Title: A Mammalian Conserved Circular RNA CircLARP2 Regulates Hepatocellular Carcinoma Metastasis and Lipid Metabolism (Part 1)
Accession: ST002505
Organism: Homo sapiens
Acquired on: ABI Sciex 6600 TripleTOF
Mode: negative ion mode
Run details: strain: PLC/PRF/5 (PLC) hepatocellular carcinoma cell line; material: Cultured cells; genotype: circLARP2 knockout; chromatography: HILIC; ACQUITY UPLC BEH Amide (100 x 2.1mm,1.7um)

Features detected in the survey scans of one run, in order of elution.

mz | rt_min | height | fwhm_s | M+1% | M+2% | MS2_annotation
274.124 | 0.47 | 1.4e4 | 4 | - | - |
236.096 | 0.48 | 2.1e4 | 5 | - | - |
205.160 | 0.48 | 1.2e4 | 3 | - | - |
242.175 | 0.49 | 3.9e4 | 2 | - | - |
374.245 | 0.50 | 3.5e5 | 3 | 21 | 3 |
565.350 | 0.50 | 1.2e5 | 4 | - | - |
196.010 | 0.50 | 3.1e4 | 6 | 12 | 12 |
259.115 | 0.50 | 1.7e4 | 4 | - | - |
410.224 | 0.50 | 1.7e4 | 3 | - | - |
223.028 | 0.50 | 1.3e4 | 3 | - | - |
417.322 | 0.51 | 3.0e5 | 3 | 20 | - |
393.279 | 0.51 | 4.0e4 | 3 | - | - |
365.265 | 0.51 | 1.6e4 | 5 | - | - |
291.199 | 0.51 | 9.3e3 | 3 | - | - | C15H31O3S-
239.128 | 0.53 | 7.6e4 | 3 | 14 | - | C13H19O4-
389.289 | 0.53 | 7.0e4 | 3 | - | - |
195.139 | 0.53 | 6.4e4 | 3 | - | - |
353.050 | 0.53 | 3.5e4 | 5 | - | - |
277.184 | 0.53 | 1.2e4 | 5 | - | - |
82.954 | 0.54 | 1.6e5 | 4 | - | - |
84.951 | 0.54 | 4.8e4 | 5 | - | - |
390.298 | 0.54 | 1.2e4 | 5 | - | - |
339.328 | 0.54 | 9.3e3 | 4 | - | - |
283.263 | 0.55 | 2.4e6 | 3 | 15 | 1 |
371.060 | 0.55 | 1.8e6 | 3 | 16 | - |
281.249 | 0.55 | 9.0e4 | 3 | - | - |
311.295 | 0.55 | 2.9e4 | 4 | - | - |
110.975 | 0.55 | 1.5e4 | 3 | - | - |
374.063 | 0.55 | 1.4e4 | 3 | - | - |
589.516 | 0.55 | 1.4e4 | 3 | - | - |
429.082 | 0.55 | 1.2e4 | 6 | - | - |
255.233 | 0.56 | 1.7e6 | 3 | 7 | 2 |
355.062 | 0.56 | 1.2e5 | 4 | - | - |
407.258 | 0.56 | 5.5e4 | 3 | - | - | C20H40O6P-
180.032 | 0.56 | 4.5e4 | 3 | 10 | - |
279.233 | 0.56 | 4.0e4 | 3 | - | - |
227.204 | 0.56 | 3.7e4 | 3 | - | - |
199.169 | 0.56 | 3.4e4 | 4 | 13 | - |
773.537 | 0.56 | 2.2e4 | 2 | 55 | - |
253.217 | 0.56 | 1.8e4 | 2 | - | - |
